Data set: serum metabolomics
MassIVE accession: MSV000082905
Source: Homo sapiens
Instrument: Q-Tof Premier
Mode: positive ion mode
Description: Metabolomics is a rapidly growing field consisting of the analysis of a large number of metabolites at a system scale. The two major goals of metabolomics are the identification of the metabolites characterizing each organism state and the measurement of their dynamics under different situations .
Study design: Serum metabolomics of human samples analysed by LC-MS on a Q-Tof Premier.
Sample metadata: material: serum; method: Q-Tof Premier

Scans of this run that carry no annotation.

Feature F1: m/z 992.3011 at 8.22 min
* mz=496.338 ab=9999
* mz=497.342 ab=5888
* mz=478.329 ab=2185
* mz=184.073 ab=1888
* mz=479.334 ab=1349
* mz=600.444 ab=729
* mz=599.440 ab=689
* mz=104.108 ab=609
* mz=989.542 ab=329
* mz=185.077 ab=304
* mz=510.356 ab=274
* mz=511.358 ab=227

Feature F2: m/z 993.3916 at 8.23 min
* mz=497.343 ab=9999
* mz=496.339 ab=9667
* mz=498.345 ab=5871
* mz=184.074 ab=2204
* mz=479.333 ab=1544
* mz=478.330 ab=1295
* mz=480.335 ab=747
* mz=104.108 ab=683
* mz=600.444 ab=523
* mz=185.076 ab=511
* mz=601.446 ab=418
* mz=991.671 ab=341
* mz=990.540 ab=282
* mz=599.434 ab=251

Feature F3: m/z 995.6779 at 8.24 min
* mz=995.682 ab=9999
* mz=498.346 ab=2001
* mz=497.343 ab=1629
* mz=499.348 ab=1360
* mz=496.338 ab=799
* mz=500.349 ab=578
* mz=184.073 ab=416
* mz=993.683 ab=235
* mz=479.330 ab=226
* mz=480.334 ab=201
* mz=478.326 ab=137
* mz=185.075 ab=130
* mz=186.077 ab=118
* mz=104.108 ab=108

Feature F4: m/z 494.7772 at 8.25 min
* mz=184.071 ab=9999
* mz=104.109 ab=9548
* mz=125.000 ab=3035
* mz=166.064 ab=2024
* mz=86.099 ab=1591
* mz=478.336 ab=1250
* mz=60.081 ab=498
* mz=419.263 ab=292

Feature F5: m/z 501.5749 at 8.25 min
* mz=186.079 ab=9999
* mz=184.074 ab=8483
* mz=187.079 ab=4093
* mz=188.085 ab=3448
* mz=185.075 ab=2850
* mz=483.355 ab=1973
* mz=125.000 ab=1673
* mz=281.040 ab=1505
* mz=105.119 ab=921
* mz=105.109 ab=798
* mz=86.098 ab=666
* mz=483.331 ab=658
* mz=127.009 ab=607
* mz=104.108 ab=549

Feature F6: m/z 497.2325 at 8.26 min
* mz=184.074 ab=9999
* mz=185.077 ab=3408
* mz=104.109 ab=3056
* mz=479.334 ab=3025
* mz=125.001 ab=1105
* mz=105.112 ab=833
* mz=86.099 ab=765
* mz=314.279 ab=549
* mz=166.064 ab=276
* mz=420.257 ab=254
* mz=87.102 ab=201

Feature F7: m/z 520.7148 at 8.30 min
* mz=184.073 ab=9999
* mz=283.055 ab=4267
* mz=282.050 ab=3759
* mz=282.281 ab=3008
* mz=504.343 ab=2680
* mz=124.999 ab=2168
* mz=86.101 ab=1938
* mz=104.111 ab=1827
* mz=271.241 ab=1474
* mz=443.256 ab=1256
* mz=147.066 ab=724
* mz=283.034 ab=502

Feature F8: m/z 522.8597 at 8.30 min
* mz=184.074 ab=9999
* mz=104.109 ab=3564
* mz=504.348 ab=1730
* mz=505.351 ab=1343
* mz=125.001 ab=1124
* mz=185.077 ab=1122
* mz=86.099 ab=756
* mz=339.291 ab=342
* mz=166.063 ab=314
* mz=105.112 ab=226
* mz=60.084 ab=207

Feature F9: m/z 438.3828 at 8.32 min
* mz=300.233 ab=9999
* mz=239.149 ab=3388
* mz=133.087 ab=1483
* mz=89.060 ab=1108
* mz=228.137 ab=1005
* mz=242.154 ab=776
* mz=230.154 ab=494
* mz=177.110 ab=433
* mz=244.169 ab=363
* mz=256.167 ab=321
* mz=243.162 ab=286
* mz=188.107 ab=262
* mz=202.117 ab=249
* mz=195.122 ab=227

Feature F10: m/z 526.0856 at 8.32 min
* mz=184.075 ab=9999
* mz=125.001 ab=3803
* mz=341.294 ab=3373
* mz=186.078 ab=3304
* mz=508.358 ab=2309
* mz=104.108 ab=2186
* mz=185.077 ab=2048
* mz=340.290 ab=1737
* mz=339.290 ab=1663
* mz=166.063 ab=1580
* mz=187.079 ab=1490
* mz=327.192 ab=1277
* mz=133.085 ab=621
* mz=522.368 ab=615

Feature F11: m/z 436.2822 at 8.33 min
* mz=264.268 ab=9999
* mz=282.279 ab=5317
* mz=436.286 ab=4887
* mz=418.286 ab=2534
* mz=155.014 ab=2055
* mz=184.078 ab=1867
* mz=350.211 ab=1545
* mz=343.344 ab=1529
* mz=157.104 ab=1379
* mz=254.149 ab=1316
* mz=362.230 ab=1048
* mz=201.129 ab=781
* mz=124.087 ab=613
* mz=393.213 ab=546

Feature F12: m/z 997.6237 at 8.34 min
* mz=544.339 ab=9999
* mz=485.264 ab=1847
* mz=997.619 ab=1767
* mz=545.347 ab=204

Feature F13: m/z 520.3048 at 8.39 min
* mz=184.074 ab=9999
* mz=457.200 ab=5212
* mz=104.109 ab=3057
* mz=281.054 ab=2502
* mz=502.335 ab=2150
* mz=321.213 ab=1448
* mz=282.051 ab=1253
* mz=504.354 ab=1209
* mz=125.000 ab=1108
* mz=326.965 ab=929
* mz=284.321 ab=908
* mz=458.182 ab=838
* mz=458.230 ab=838
* mz=489.785 ab=828

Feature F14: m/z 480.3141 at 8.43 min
* mz=339.290 ab=9999
* mz=104.108 ab=9754
* mz=184.074 ab=7895
* mz=125.000 ab=7531
* mz=181.026 ab=5083
* mz=240.100 ab=5051
* mz=86.098 ab=4280
* mz=166.063 ab=3789
* mz=462.300 ab=1329
* mz=308.294 ab=937
* mz=60.084 ab=595
* mz=71.075 ab=381
* mz=419.256 ab=371
* mz=98.985 ab=343

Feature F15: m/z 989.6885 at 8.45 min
* mz=989.689 ab=9999
* mz=480.345 ab=4934
* mz=510.356 ab=4782
* mz=184.074 ab=722
* mz=492.345 ab=448
* mz=104.108 ab=160
* mz=613.452 ab=153
* mz=511.356 ab=117
* mz=583.443 ab=115

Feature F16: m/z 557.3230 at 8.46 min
* mz=184.073 ab=9999
* mz=548.368 ab=4480
* mz=457.261 ab=4414
* mz=104.108 ab=3781
* mz=282.006 ab=3381
* mz=530.366 ab=3015
* mz=510.350 ab=2502
* mz=510.258 ab=2274
* mz=492.334 ab=2234
* mz=548.269 ab=1886
* mz=522.350 ab=1841
* mz=482.353 ab=1769
* mz=416.334 ab=1643
* mz=86.101 ab=1495

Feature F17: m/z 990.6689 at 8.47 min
* mz=480.346 ab=9999
* mz=481.349 ab=9428
* mz=510.356 ab=8851
* mz=511.359 ab=8607
* mz=184.074 ab=1600
* mz=492.346 ab=854
* mz=493.346 ab=703
* mz=104.108 ab=538
* mz=482.363 ab=488
* mz=614.451 ab=371
* mz=584.450 ab=346

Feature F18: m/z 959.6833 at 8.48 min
* mz=959.679 ab=9999
* mz=480.344 ab=8412
* mz=522.359 ab=1650
* mz=549.375 ab=981
* mz=563.255 ab=818
* mz=548.369 ab=814
* mz=504.258 ab=492
* mz=482.359 ab=489
* mz=431.229 ab=469
* mz=184.072 ab=440
* mz=510.361 ab=373
* mz=503.252 ab=287
* mz=583.451 ab=266
* mz=481.351 ab=242

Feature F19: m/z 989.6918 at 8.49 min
* mz=989.693 ab=9999
* mz=510.354 ab=2837
* mz=480.345 ab=2602
* mz=184.073 ab=270
* mz=482.357 ab=247
* mz=492.345 ab=208
* mz=511.358 ab=182
* mz=483.366 ab=132
* mz=484.360 ab=118
* mz=104.109 ab=113
* mz=522.349 ab=95
* mz=507.364 ab=92
* mz=583.455 ab=78
* mz=613.454 ab=78

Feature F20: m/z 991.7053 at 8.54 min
* mz=991.709 ab=9999
* mz=482.361 ab=7353
* mz=510.357 ab=4182
* mz=184.074 ab=492
* mz=492.346 ab=483
* mz=104.108 ab=477
* mz=585.459 ab=314
* mz=613.453 ab=262
* mz=988.585 ab=205
* mz=483.360 ab=195
* mz=524.371 ab=152
* mz=496.377 ab=152

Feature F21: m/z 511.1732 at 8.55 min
* mz=184.074 ab=9999
* mz=104.108 ab=3012
* mz=185.077 ab=2966
* mz=493.350 ab=2700
* mz=125.001 ab=917
* mz=105.112 ab=672
* mz=86.099 ab=581
* mz=328.294 ab=459
* mz=166.063 ab=258
* mz=434.276 ab=215

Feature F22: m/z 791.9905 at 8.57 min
* mz=510.355 ab=9999
* mz=792.002 ab=9139
* mz=184.073 ab=4713
* mz=508.366 ab=3418
* mz=667.374 ab=3006
* mz=104.107 ab=2422
* mz=566.274 ab=2119
* mz=492.341 ab=1925
* mz=438.294 ab=1507
* mz=509.383 ab=1167
* mz=511.350 ab=942
* mz=508.391 ab=863
* mz=508.785 ab=769
* mz=564.297 ab=765

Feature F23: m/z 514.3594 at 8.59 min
* mz=184.072 ab=9999
* mz=124.999 ab=3258
* mz=186.077 ab=1717
* mz=496.347 ab=1685
* mz=104.108 ab=1565
* mz=166.064 ab=1560
* mz=185.077 ab=1273
* mz=187.082 ab=1035
* mz=510.350 ab=933
* mz=329.299 ab=874
* mz=492.336 ab=840
* mz=127.005 ab=620
* mz=86.100 ab=581
* mz=329.291 ab=562

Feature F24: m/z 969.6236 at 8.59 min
* mz=532.338 ab=9999
* mz=473.264 ab=1861
* mz=969.616 ab=1240
* mz=533.339 ab=954
* mz=510.356 ab=763
* mz=530.353 ab=365
* mz=531.360 ab=354
* mz=474.268 ab=230
* mz=104.108 ab=214

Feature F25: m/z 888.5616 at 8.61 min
* mz=888.557 ab=9999
* mz=184.074 ab=4187
* mz=870.547 ab=3921
* mz=852.539 ab=2798
* mz=532.338 ab=528
* mz=714.437 ab=351
* mz=185.076 ab=330
* mz=834.518 ab=288
* mz=496.331 ab=240
* mz=816.512 ab=235
* mz=531.366 ab=202
* mz=438.302 ab=135
* mz=871.536 ab=125
* mz=772.474 ab=124

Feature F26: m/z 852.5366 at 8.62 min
* mz=852.539 ab=9999
* mz=184.075 ab=4375
* mz=834.530 ab=4260
* mz=816.515 ab=804
* mz=793.452 ab=289
* mz=835.523 ab=188
* mz=818.543 ab=152
* mz=816.567 ab=135
* mz=669.477 ab=127
* mz=793.394 ab=124
* mz=524.379 ab=116
* mz=837.647 ab=115
* mz=440.315 ab=113
* mz=849.845 ab=105

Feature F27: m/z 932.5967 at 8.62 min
* mz=464.317 ab=9999
* mz=914.583 ab=9814
* mz=184.074 ab=9730
* mz=468.308 ab=7710
* mz=469.316 ab=6547
* mz=465.318 ab=6454
* mz=896.564 ab=5366
* mz=749.471 ab=3901
* mz=327.291 ab=3396
* mz=878.545 ab=2669
* mz=873.465 ab=1994
* mz=328.295 ab=1889
* mz=451.303 ab=1742
* mz=450.299 ab=1698

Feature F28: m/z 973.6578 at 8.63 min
* mz=510.356 ab=9999
* mz=536.373 ab=2021
* mz=509.378 ab=1019
* mz=537.371 ab=1017
* mz=184.075 ab=618
* mz=508.374 ab=604
* mz=492.348 ab=491
* mz=464.311 ab=212
* mz=511.355 ab=203

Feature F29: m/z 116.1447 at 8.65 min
* mz=74.099 ab=9999
* mz=116.146 ab=7499
* mz=58.068 ab=2446
* mz=72.083 ab=708
* mz=88.115 ab=240
* mz=74.983 ab=220

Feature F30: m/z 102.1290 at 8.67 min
* mz=60.084 ab=9999
* mz=102.129 ab=9647
* mz=58.067 ab=9589
* mz=61.043 ab=5522
* mz=74.098 ab=2829
* mz=72.083 ab=926
* mz=60.049 ab=277
* mz=57.080 ab=264
* mz=72.089 ab=222

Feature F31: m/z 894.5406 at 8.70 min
* mz=894.546 ab=9999
* mz=711.479 ab=3930
* mz=835.468 ab=3008
* mz=184.074 ab=964
* mz=876.543 ab=718
* mz=858.526 ab=170
* mz=712.478 ab=134
* mz=836.063 ab=127
* mz=860.531 ab=127
* mz=837.131 ab=125
* mz=836.406 ab=117
* mz=712.219 ab=81

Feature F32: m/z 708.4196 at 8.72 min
* mz=649.349 ab=9999
* mz=525.368 ab=9732
* mz=184.073 ab=9653
* mz=543.359 ab=4713
* mz=543.856 ab=3883
* mz=544.355 ab=3469
* mz=546.330 ab=3337
* mz=546.361 ab=2781
* mz=524.367 ab=2179
* mz=525.396 ab=1908
* mz=240.096 ab=1843
* mz=341.306 ab=1758
* mz=146.983 ab=1298
* mz=544.853 ab=1110

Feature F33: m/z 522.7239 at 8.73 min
* mz=184.073 ab=9999
* mz=125.002 ab=2126
* mz=504.333 ab=534
* mz=86.097 ab=221

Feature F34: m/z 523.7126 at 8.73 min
* mz=184.073 ab=9999
* mz=125.001 ab=1095
* mz=506.364 ab=809
* mz=86.098 ab=569
* mz=185.161 ab=210

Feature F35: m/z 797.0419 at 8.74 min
* mz=546.356 ab=9999
* mz=524.374 ab=7568
* mz=184.074 ab=5258
* mz=487.283 ab=4177
* mz=547.359 ab=1402
* mz=525.378 ab=1018
* mz=341.306 ab=899
* mz=146.982 ab=549
* mz=506.359 ab=470
* mz=488.280 ab=377
* mz=797.034 ab=224

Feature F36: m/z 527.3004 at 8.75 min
* mz=184.075 ab=9999
* mz=186.079 ab=6176
* mz=185.077 ab=5497
* mz=187.081 ab=1499
* mz=509.375 ab=937
* mz=125.001 ab=749
* mz=86.099 ab=569
* mz=127.004 ab=356
* mz=87.101 ab=236

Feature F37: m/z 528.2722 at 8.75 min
* mz=186.079 ab=9999
* mz=184.075 ab=7855
* mz=185.077 ab=6494
* mz=187.082 ab=3203
* mz=188.082 ab=1180
* mz=86.100 ab=982
* mz=125.001 ab=883
* mz=127.005 ab=812
* mz=343.311 ab=635
* mz=510.375 ab=509
* mz=128.007 ab=421
* mz=341.296 ab=290
* mz=508.365 ab=221
* mz=87.103 ab=210

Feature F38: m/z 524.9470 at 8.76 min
* mz=184.073 ab=9999
* mz=185.077 ab=4311
* mz=125.001 ab=1492
* mz=507.366 ab=857
* mz=86.098 ab=699
* mz=506.361 ab=317
* mz=104.109 ab=317
* mz=166.063 ab=213

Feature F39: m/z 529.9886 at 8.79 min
* mz=184.074 ab=9999
* mz=471.273 ab=7528
* mz=471.295 ab=6902
* mz=185.075 ab=5898
* mz=341.321 ab=2404
* mz=186.082 ab=1971
* mz=86.101 ab=1073
* mz=86.097 ab=536
* mz=187.069 ab=395
* mz=104.106 ab=295

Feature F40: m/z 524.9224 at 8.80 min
* mz=184.074 ab=9999
* mz=185.077 ab=2517
* mz=104.109 ab=2136
* mz=507.368 ab=1909
* mz=125.001 ab=1078
* mz=506.365 ab=815
* mz=86.098 ab=652
* mz=105.112 ab=287
* mz=342.310 ab=269
* mz=341.307 ab=228
* mz=166.063 ab=226

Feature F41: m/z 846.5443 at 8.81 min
* mz=846.552 ab=9999
* mz=184.074 ab=3403
* mz=828.545 ab=1719
* mz=478.331 ab=563
* mz=810.533 ab=406
* mz=828.505 ab=404
* mz=663.461 ab=310
* mz=787.473 ab=296
* mz=792.516 ab=258
* mz=546.363 ab=154
* mz=663.494 ab=120
* mz=787.438 ab=120
* mz=125.000 ab=107
* mz=758.460 ab=83

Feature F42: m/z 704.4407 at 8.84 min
* mz=704.451 ab=9999
* mz=184.072 ab=8466
* mz=281.058 ab=628
* mz=524.370 ab=482
* mz=580.255 ab=451
* mz=686.452 ab=368
* mz=552.856 ab=330
* mz=125.001 ab=314
* mz=86.097 ab=261
* mz=282.052 ab=236
* mz=552.316 ab=220

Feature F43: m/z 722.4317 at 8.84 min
* mz=722.431 ab=9999
* mz=539.367 ab=9091
* mz=539.398 ab=3618
* mz=663.364 ab=3537
* mz=184.068 ab=2776
* mz=281.056 ab=2612
* mz=663.387 ab=2510
* mz=266.996 ab=1909
* mz=184.084 ab=793
* mz=663.340 ab=502

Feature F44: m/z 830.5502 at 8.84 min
* mz=830.557 ab=9999
* mz=184.074 ab=3552
* mz=812.533 ab=2383
* mz=812.580 ab=793
* mz=794.533 ab=348
* mz=647.470 ab=280
* mz=478.321 ab=214
* mz=812.497 ab=192
* mz=827.962 ab=141
* mz=794.506 ab=138
* mz=647.496 ab=124
* mz=813.563 ab=105
* mz=813.499 ab=105
* mz=125.007 ab=82

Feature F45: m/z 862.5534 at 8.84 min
* mz=184.074 ab=9999
* mz=862.555 ab=9003
* mz=844.558 ab=6806
* mz=826.549 ab=4533
* mz=844.521 ab=3840
* mz=826.512 ab=2597
* mz=726.419 ab=900
* mz=718.441 ab=745
* mz=694.416 ab=601
* mz=478.321 ab=487
* mz=845.545 ab=485
* mz=726.455 ab=450
* mz=185.074 ab=378
* mz=845.198 ab=323

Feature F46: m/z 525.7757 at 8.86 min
* mz=184.074 ab=9999
* mz=104.109 ab=2893
* mz=185.078 ab=2805
* mz=507.367 ab=2475
* mz=125.001 ab=964
* mz=105.112 ab=600
* mz=86.099 ab=583
* mz=342.311 ab=430
* mz=166.064 ab=236

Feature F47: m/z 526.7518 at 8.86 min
* mz=184.074 ab=9999
* mz=185.078 ab=4165
* mz=508.369 ab=4135
* mz=104.108 ab=3081
* mz=186.079 ab=2636
* mz=125.001 ab=987
* mz=105.112 ab=976
* mz=86.098 ab=756
* mz=343.312 ab=469
* mz=106.112 ab=269
* mz=87.101 ab=241
* mz=449.296 ab=239
* mz=166.063 ab=233
* mz=60.084 ab=201

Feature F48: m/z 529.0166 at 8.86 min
* mz=184.074 ab=9999
* mz=186.077 ab=9719
* mz=185.078 ab=7421
* mz=187.088 ab=4972
* mz=125.001 ab=4472
* mz=511.372 ab=3838
* mz=510.383 ab=3833
* mz=104.108 ab=2350
* mz=87.099 ab=1131
* mz=60.086 ab=846
* mz=188.084 ab=665
* mz=186.102 ab=661
* mz=106.115 ab=374
* mz=86.105 ab=225

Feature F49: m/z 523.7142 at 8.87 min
* mz=184.073 ab=9999
* mz=104.108 ab=2961
* mz=506.362 ab=2646
* mz=125.001 ab=821
* mz=341.306 ab=608
* mz=86.099 ab=585
* mz=166.064 ab=297
* mz=258.111 ab=223
* mz=447.289 ab=215

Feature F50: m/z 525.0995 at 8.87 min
* mz=184.074 ab=9999
* mz=185.077 ab=3044
* mz=104.108 ab=2837
* mz=507.366 ab=2499
* mz=125.001 ab=899
* mz=105.112 ab=706
* mz=86.099 ab=550
* mz=342.311 ab=494
* mz=166.064 ab=268
* mz=506.365 ab=232

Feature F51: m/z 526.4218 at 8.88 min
* mz=184.075 ab=9999
* mz=508.369 ab=4104
* mz=185.078 ab=4006
* mz=104.109 ab=2785
* mz=186.079 ab=2600
* mz=125.001 ab=875
* mz=105.112 ab=864
* mz=86.099 ab=608
* mz=343.312 ab=375
* mz=449.294 ab=239
* mz=106.114 ab=201

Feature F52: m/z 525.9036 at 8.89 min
* mz=184.075 ab=9999
* mz=185.078 ab=2983
* mz=104.109 ab=2580
* mz=508.370 ab=1816
* mz=507.367 ab=1772
* mz=186.079 ab=1080
* mz=125.001 ab=953
* mz=86.098 ab=696
* mz=105.112 ab=686
* mz=342.309 ab=329
* mz=166.063 ab=249

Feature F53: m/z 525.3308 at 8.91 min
* mz=184.073 ab=9999
* mz=185.077 ab=4824
* mz=507.366 ab=3496
* mz=104.108 ab=2751
* mz=125.001 ab=1328
* mz=105.112 ab=1214
* mz=342.310 ab=807
* mz=86.098 ab=787
* mz=166.064 ab=415
* mz=448.291 ab=330
* mz=60.084 ab=251
* mz=87.102 ab=241

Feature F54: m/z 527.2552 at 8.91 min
* mz=184.074 ab=9999
* mz=509.371 ab=6781
* mz=186.078 ab=6103
* mz=185.078 ab=5548
* mz=104.109 ab=3270
* mz=105.111 ab=1594
* mz=187.082 ab=1460
* mz=125.000 ab=1058
* mz=86.098 ab=900
* mz=342.312 ab=748
* mz=525.377 ab=716
* mz=106.113 ab=510
* mz=507.362 ab=472
* mz=127.005 ab=438

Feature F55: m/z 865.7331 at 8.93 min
* mz=524.375 ab=9999
* mz=865.742 ab=3300
* mz=184.075 ab=1060
* mz=506.363 ab=896
* mz=104.109 ab=249
* mz=525.373 ab=218

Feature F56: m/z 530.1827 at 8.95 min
* mz=341.302 ab=9999
* mz=471.290 ab=9988
* mz=524.378 ab=6791
* mz=184.075 ab=4354
* mz=506.356 ab=3270
* mz=310.315 ab=3093
* mz=506.371 ab=2916
* mz=487.283 ab=2406
* mz=487.292 ab=2406
* mz=269.980 ab=2387
* mz=104.108 ab=2223
* mz=487.317 ab=2139
* mz=506.406 ab=1907
* mz=213.957 ab=1594

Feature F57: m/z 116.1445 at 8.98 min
* mz=74.100 ab=9999
* mz=116.146 ab=7421
* mz=58.068 ab=2856
* mz=72.084 ab=946
* mz=75.017 ab=286
* mz=74.958 ab=277
* mz=88.114 ab=218

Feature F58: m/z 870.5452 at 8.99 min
* mz=870.549 ab=9999
* mz=184.074 ab=7021
* mz=852.540 ab=2624
* mz=834.517 ab=731
* mz=712.453 ab=535
* mz=818.530 ab=478
* mz=811.468 ab=445
* mz=836.541 ab=432
* mz=632.392 ab=363
* mz=672.424 ab=331
* mz=700.454 ab=306
* mz=687.485 ab=298
* mz=716.444 ab=204
* mz=802.532 ab=201

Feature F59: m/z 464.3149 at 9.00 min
* mz=292.302 ab=9999
* mz=464.321 ab=7006
* mz=310.311 ab=5917
* mz=429.095 ab=5663
* mz=283.262 ab=4602
* mz=184.074 ab=3444
* mz=446.324 ab=1650
* mz=411.319 ab=1584
* mz=342.993 ab=723
* mz=148.128 ab=713
* mz=147.066 ab=710
* mz=93.075 ab=565
* mz=81.082 ab=528
* mz=172.141 ab=512

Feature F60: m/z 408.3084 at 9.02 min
* mz=250.179 ab=9999
* mz=221.176 ab=4021
* mz=81.021 ab=3310
* mz=206.151 ab=1691
* mz=266.173 ab=1662
* mz=178.121 ab=1490
* mz=94.028 ab=1476
* mz=164.105 ab=1153
* mz=192.136 ab=1012
* mz=150.089 ab=994
* mz=362.303 ab=822
* mz=248.162 ab=782
* mz=136.074 ab=557
* mz=220.167 ab=482

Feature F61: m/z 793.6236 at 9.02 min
* mz=250.179 ab=9999
* mz=221.176 ab=9442
* mz=408.311 ab=4689
* mz=266.174 ab=3230
* mz=362.305 ab=3044
* mz=220.168 ab=1120
* mz=222.183 ab=649
* mz=81.021 ab=627
* mz=294.168 ab=618
* mz=206.151 ab=609
* mz=249.171 ab=581
* mz=248.163 ab=468
* mz=178.120 ab=381
* mz=164.105 ab=340

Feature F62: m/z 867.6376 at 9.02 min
* mz=482.325 ab=9999
* mz=341.307 ab=4536
* mz=464.310 ab=3049
* mz=184.074 ab=978
* mz=421.273 ab=497
* mz=849.573 ab=469
* mz=831.551 ab=454
* mz=310.312 ab=285
* mz=850.535 ab=269
* mz=849.542 ab=246
* mz=831.594 ab=203

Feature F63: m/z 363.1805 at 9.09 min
* mz=170.995 ab=9999
* mz=156.980 ab=6425
* mz=122.975 ab=4877
* mz=185.015 ab=4179
* mz=211.026 ab=3696
* mz=363.186 ab=3403
* mz=197.013 ab=3208
* mz=148.991 ab=3027
* mz=124.990 ab=2778
* mz=177.023 ab=2629
* mz=116.142 ab=2409
* mz=267.089 ab=2351
* mz=176.993 ab=1985
* mz=112.991 ab=1903

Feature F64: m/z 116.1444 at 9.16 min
* mz=74.100 ab=9999
* mz=116.146 ab=7587
* mz=58.068 ab=2783
* mz=72.083 ab=847
* mz=86.098 ab=355

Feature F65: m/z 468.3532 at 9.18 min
* mz=296.324 ab=9999
* mz=450.326 ab=5672
* mz=294.316 ab=5339
* mz=314.330 ab=5297
* mz=295.322 ab=3011
* mz=312.327 ab=1829
* mz=313.329 ab=1037
* mz=425.296 ab=790
* mz=394.300 ab=747
* mz=393.299 ab=400
* mz=448.324 ab=300
* mz=155.014 ab=287
* mz=84.082 ab=286
* mz=296.251 ab=270

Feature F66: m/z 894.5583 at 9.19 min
* mz=894.565 ab=9999
* mz=876.554 ab=9154
* mz=184.074 ab=4221
* mz=835.474 ab=1083
* mz=711.479 ab=905
* mz=877.549 ab=240
* mz=561.376 ab=201

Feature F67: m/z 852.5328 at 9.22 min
* mz=852.540 ab=9999
* mz=669.472 ab=4135
* mz=793.464 ab=3982
* mz=184.074 ab=3200
* mz=834.542 ab=1527
* mz=816.549 ab=801
* mz=764.445 ab=727
* mz=705.369 ab=430
* mz=581.382 ab=245
* mz=651.459 ab=145
* mz=808.555 ab=103
* mz=499.337 ab=90
* mz=670.470 ab=84
* mz=627.391 ab=83

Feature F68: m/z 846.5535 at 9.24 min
* mz=184.075 ab=9999
* mz=828.555 ab=9213
* mz=846.555 ab=8803
* mz=478.330 ab=1034
* mz=718.427 ab=787
* mz=794.538 ab=470
* mz=812.544 ab=410
* mz=784.559 ab=350
* mz=728.454 ab=275
* mz=778.544 ab=253
* mz=660.424 ab=234
* mz=634.412 ab=209

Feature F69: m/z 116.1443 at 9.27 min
* mz=74.099 ab=9999
* mz=116.145 ab=7782
* mz=58.068 ab=2519
* mz=72.084 ab=558
* mz=86.098 ab=281
* mz=73.875 ab=251
* mz=88.116 ab=225

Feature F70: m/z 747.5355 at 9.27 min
* mz=747.526 ab=9999
* mz=688.393 ab=5385
* mz=564.414 ab=3825
* mz=184.074 ab=2937
* mz=564.390 ab=1699
* mz=133.086 ab=943
* mz=565.359 ab=943
* mz=281.055 ab=875
* mz=177.111 ab=781
* mz=717.519 ab=776
* mz=739.015 ab=663
* mz=739.522 ab=663
* mz=688.446 ab=560
* mz=89.060 ab=527

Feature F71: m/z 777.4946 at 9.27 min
* mz=777.502 ab=9999
* mz=594.415 ab=4296
* mz=718.413 ab=3347
* mz=184.074 ab=2439
* mz=517.388 ab=1754
* mz=594.455 ab=666
* mz=356.070 ab=515
* mz=653.492 ab=502
* mz=281.052 ab=454
* mz=572.381 ab=445
* mz=759.526 ab=428
* mz=593.415 ab=358
* mz=719.397 ab=333
* mz=185.077 ab=312

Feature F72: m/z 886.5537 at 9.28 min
* mz=886.563 ab=9999
* mz=184.074 ab=3540
* mz=827.484 ab=2942
* mz=703.491 ab=2934
* mz=868.558 ab=2751
* mz=852.550 ab=1266
* mz=850.563 ab=169
* mz=185.077 ab=125
* mz=850.526 ab=117
* mz=800.489 ab=117
* mz=840.526 ab=114
* mz=869.554 ab=105

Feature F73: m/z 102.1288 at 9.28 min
* mz=60.084 ab=9999
* mz=102.129 ab=9809
* mz=58.067 ab=6982
* mz=74.098 ab=1483
* mz=72.084 ab=583
* mz=61.040 ab=485
* mz=57.075 ab=230
* mz=56.053 ab=228
* mz=60.049 ab=207

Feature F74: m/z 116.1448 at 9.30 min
* mz=74.099 ab=9999
* mz=116.145 ab=7607
* mz=58.069 ab=2438
* mz=72.083 ab=796
* mz=86.099 ab=240

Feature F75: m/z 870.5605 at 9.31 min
* mz=852.553 ab=9999
* mz=184.074 ab=8622
* mz=870.557 ab=6161
* mz=687.486 ab=1012
* mz=811.479 ab=707
* mz=853.547 ab=538
* mz=704.416 ab=280
* mz=810.524 ab=232
* mz=677.474 ab=224
* mz=125.000 ab=221
* mz=686.472 ab=221
* mz=853.112 ab=218

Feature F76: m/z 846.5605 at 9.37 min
* mz=828.552 ab=9999
* mz=184.074 ab=9623
* mz=846.558 ab=5620
* mz=663.490 ab=1628
* mz=787.481 ab=1260
* mz=829.551 ab=646
* mz=125.001 ab=267
* mz=662.478 ab=233

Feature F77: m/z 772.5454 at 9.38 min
* mz=754.539 ab=9999
* mz=184.074 ab=6376
* mz=772.542 ab=2024
* mz=755.536 ab=367

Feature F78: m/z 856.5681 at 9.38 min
* mz=856.567 ab=9999
* mz=184.074 ab=4707
* mz=838.561 ab=2134
* mz=797.440 ab=763
* mz=673.447 ab=731
* mz=820.544 ab=686
* mz=185.078 ab=151
* mz=804.544 ab=129
* mz=574.387 ab=122
* mz=712.455 ab=113
* mz=778.536 ab=112
* mz=822.560 ab=105
* mz=674.438 ab=103

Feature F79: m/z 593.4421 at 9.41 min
* mz=593.444 ab=9999
* mz=584.925 ab=6904
* mz=133.086 ab=6347
* mz=89.062 ab=4604
* mz=177.114 ab=4277
* mz=355.071 ab=3452
* mz=311.295 ab=3232
* mz=585.430 ab=2489
* mz=341.342 ab=1960
* mz=281.051 ab=1935
* mz=266.997 ab=1918
* mz=221.138 ab=1467
* mz=265.164 ab=1193
* mz=458.785 ab=1171

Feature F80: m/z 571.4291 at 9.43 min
* mz=133.087 ab=9999
* mz=562.917 ab=7822
* mz=89.061 ab=5856
* mz=177.113 ab=5157
* mz=184.074 ab=4888
* mz=563.429 ab=3914
* mz=221.140 ab=2636
* mz=397.242 ab=2259
* mz=541.418 ab=2159
* mz=155.102 ab=1990
* mz=341.347 ab=1723
* mz=436.767 ab=1723
* mz=569.634 ab=1722
* mz=283.180 ab=1387

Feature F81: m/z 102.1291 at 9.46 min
* mz=60.085 ab=9999
* mz=58.068 ab=9701
* mz=102.130 ab=7983
* mz=74.099 ab=2505
* mz=61.043 ab=2174
* mz=57.078 ab=845
* mz=61.031 ab=693
* mz=72.085 ab=685
* mz=58.933 ab=490
* mz=53.005 ab=407
* mz=57.068 ab=302
* mz=56.051 ab=269
* mz=58.892 ab=245
* mz=51.013 ab=228

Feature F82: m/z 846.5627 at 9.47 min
* mz=828.551 ab=9999
* mz=184.073 ab=8622
* mz=846.561 ab=5195
* mz=829.545 ab=636
* mz=663.489 ab=321
* mz=125.001 ab=240
* mz=787.476 ab=224

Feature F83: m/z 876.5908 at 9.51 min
* mz=876.594 ab=9999
* mz=184.074 ab=3913
* mz=858.584 ab=1975
* mz=817.458 ab=609
* mz=693.469 ab=405
* mz=840.565 ab=199
* mz=185.077 ab=188
* mz=524.372 ab=172
* mz=842.584 ab=131
* mz=822.569 ab=99
* mz=824.576 ab=90
* mz=758.484 ab=84

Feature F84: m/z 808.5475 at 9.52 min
* mz=790.544 ab=9999
* mz=184.074 ab=6835
* mz=808.548 ab=4523
* mz=791.556 ab=298

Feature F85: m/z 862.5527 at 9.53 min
* mz=862.562 ab=9999
* mz=184.074 ab=4108
* mz=844.556 ab=1734
* mz=679.486 ab=986
* mz=803.482 ab=962
* mz=828.554 ab=540
* mz=694.403 ab=124
* mz=185.077 ab=114

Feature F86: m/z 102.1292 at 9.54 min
* mz=102.130 ab=9999
* mz=60.084 ab=9159
* mz=58.068 ab=8359
* mz=74.098 ab=2707
* mz=61.043 ab=1300
* mz=72.083 ab=742
* mz=57.072 ab=510
* mz=57.896 ab=434
* mz=61.063 ab=408
* mz=56.053 ab=335
* mz=61.031 ab=265
* mz=72.091 ab=253
* mz=58.089 ab=230
* mz=58.972 ab=229

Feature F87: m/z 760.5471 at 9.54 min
* mz=742.537 ab=9999
* mz=184.073 ab=5414
* mz=760.541 ab=1238

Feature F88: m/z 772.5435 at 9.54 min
* mz=754.539 ab=9999
* mz=184.074 ab=5995
* mz=772.542 ab=3144
* mz=755.472 ab=211

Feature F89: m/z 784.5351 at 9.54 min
* mz=766.539 ab=9999
* mz=184.074 ab=6220
* mz=784.527 ab=4287
* mz=219.175 ab=2600
* mz=767.558 ab=248

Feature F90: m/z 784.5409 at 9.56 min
* mz=766.542 ab=9999
* mz=184.074 ab=5971
* mz=784.533 ab=2898
* mz=219.175 ab=586
* mz=767.545 ab=206

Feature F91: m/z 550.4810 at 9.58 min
* mz=88.114 ab=9999
* mz=550.477 ab=2597
* mz=463.380 ab=1041
* mz=184.076 ab=462
* mz=207.176 ab=394
* mz=418.351 ab=293
* mz=207.033 ab=258
